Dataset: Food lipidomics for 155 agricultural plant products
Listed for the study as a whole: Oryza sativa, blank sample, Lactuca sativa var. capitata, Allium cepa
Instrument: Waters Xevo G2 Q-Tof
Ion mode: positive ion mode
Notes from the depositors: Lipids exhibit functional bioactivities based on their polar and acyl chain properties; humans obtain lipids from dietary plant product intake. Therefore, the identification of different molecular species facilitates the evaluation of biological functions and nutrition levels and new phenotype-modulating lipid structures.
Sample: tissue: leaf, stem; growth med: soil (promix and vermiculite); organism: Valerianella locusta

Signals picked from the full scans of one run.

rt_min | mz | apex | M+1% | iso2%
10.52 | 873.5990 | 2.6e2 | - | -
10.53 | 118.0848 | 5.8e2 | - | -
10.53 | 575.5033 | 3.5e2 | - | -
10.53 | 371.3201 | 3.5e2 | - | -
10.54 | 1127.0623 | 1.3e3 | - | -
10.54 | 893.5485 | 6.5e2 | - | -
10.54 | 149.0264 | 6.0e2 | - | -
10.54 | 279.1598 | 3.7e2 | - | -
10.54 | 862.8281 | 2.7e2 | - | -
10.55 | 886.8683 | 6.8e2 | - | -
10.55 | 892.5308 | 3.0e2 | - | -
10.55 | 695.4669 | 2.9e2 | - | -
10.55 | 759.5794 | 3.9e2 | - | -
10.55 | 171.1449 | 3.7e2 | - | -
10.56 | 190.9566 | 9.1e2 | - | -
10.56 | 1128.0681 | 3.6e2 | - | -
10.56 | 780.5655 | 3.1e2 | - | -
10.56 | 199.1722 | 2.9e2 | - | -
10.56 | 848.8380 | 1.0e3 | - | -
10.56 | 1213.9155 | 5.9e2 | 105 | -
10.56 | 338.3412 | 5.2e2 | - | -
10.56 | 715.5097 | 4.4e2 | - | -
10.56 | 536.4506 | 3.8e2 | - | -
10.56 | 1128.0528 | 2.6e2 | - | -
10.57 | 167.0366 | 3.3e2 | - | -
10.57 | 695.4507 | 3.3e2 | - | -
10.57 | 848.8485 | 6.9e2 | - | -
10.57 | 207.1611 | 5.4e2 | - | -
10.57 | 986.9161 | 3.0e2 | - | -
10.57 | 279.1536 | 2.7e2 | - | -
10.57 | 130.0465 | 2.6e2 | - | -
10.58 | 873.5677 | 3.9e2 | - | -
10.58 | 757.5410 | 2.7e2 | - | -
10.58 | 756.5478 | 5.9e2 | - | -
10.59 | 712.4890 | 3.2e2 | - | -
10.59 | 1216.9172 | 4.7e2 | - | -
10.59 | 448.8457 | 4.3e2 | - | -
10.59 | 894.5346 | 3.5e2 | - | -
10.59 | 871.5848 | 1.1e3 | 60 | -
10.59 | 690.4970 | 7.6e2 | - | -
10.59 | 953.9111 | 3.5e2 | - | -
10.59 | 697.4669 | 2.8e2 | - | -
10.60 | 190.9596 | 6.4e2 | - | -
10.60 | 936.8920 | 4.8e2 | 48 | -
10.60 | 895.5624 | 4.5e2 | - | -
10.60 | 894.5450 | 5.3e2 | - | -
10.61 | 338.3459 | 5.4e2 | - | -
10.61 | 954.9149 | 4.3e2 | 49 | -
10.61 | 766.6358 | 3.3e2 | - | -
10.61 | 537.4388 | 3.1e2 | - | -
10.61 | 279.1571 | 4.5e2 | - | -
10.61 | 782.5705 | 4.0e2 | - | -
10.62 | 914.8832 | 1.1e3 | - | -
10.62 | 780.5527 | 4.4e2 | - | -
10.62 | 241.2047 | 4.3e2 | - | -
10.62 | 872.5687 | 1.0e3 | - | -
10.62 | 849.8470 | 4.8e2 | - | -
10.62 | 715.5031 | 4.2e2 | - | -
10.62 | 863.8437 | 4.0e2 | - | -
10.62 | 716.5223 | 3.9e2 | - | -
10.62 | 909.5469 | 2.7e2 | - | -
10.62 | 188.9592 | 8.3e2 | - | -
10.62 | 688.4911 | 5.9e2 | - | -
10.62 | 936.9010 | 3.3e2 | - | -
10.62 | 449.3387 | 2.8e2 | - | -
10.64 | 893.5477 | 7.7e2 | - | -
10.64 | 171.1504 | 4.7e2 | - | -
10.64 | 915.8829 | 2.9e2 | - | -
10.64 | 690.5089 | 8.6e2 | 57 | 26
10.64 | 129.1023 | 3.9e2 | - | -
10.64 | 142.9368 | 3.2e2 | - | -
10.64 | 536.4452 | 6.3e2 | - | -
10.64 | 954.8975 | 4.0e2 | - | -
10.64 | 167.0300 | 3.1e2 | - | -
10.65 | 338.3416 | 5.0e2 | - | -
10.65 | 780.5784 | 4.8e2 | - | -
10.65 | 198.1579 | 4.5e2 | - | -
10.65 | 757.5758 | 3.4e2 | - | -
10.65 | 339.3409 | 2.9e2 | - | -
10.65 | 279.1645 | 4.0e2 | - | -
10.66 | 893.5326 | 5.4e2 | - | -
10.66 | 862.8578 | 5.3e2 | - | -
10.66 | 575.5081 | 2.7e2 | - | -
10.66 | 914.8710 | 8.1e2 | - | -
10.66 | 907.5177 | 4.3e2 | - | -
10.66 | 936.9007 | 3.3e2 | - | -
10.67 | 391.2812 | 1.3e3 | 42 | -
10.67 | 927.8839 | 3.3e2 | - | -
10.67 | 873.5767 | 5.2e2 | - | -
10.67 | 894.5757 | 5.0e2 | - | -
10.67 | 894.5304 | 3.6e2 | - | -
10.67 | 188.9554 | 9.0e2 | - | -
10.67 | 199.1739 | 2.7e2 | - | -
10.67 | 760.5752 | 2.6e2 | - | -
10.68 | 1215.9358 | 1.5e3 | - | -
10.68 | 864.8631 | 5.2e2 | - | -
10.68 | 118.0860 | 4.5e2 | - | -
10.68 | 782.5670 | 4.4e2 | - | -
10.68 | 190.9613 | 6.0e2 | - | -
10.68 | 111.0929 | 5.2e2 | - | -
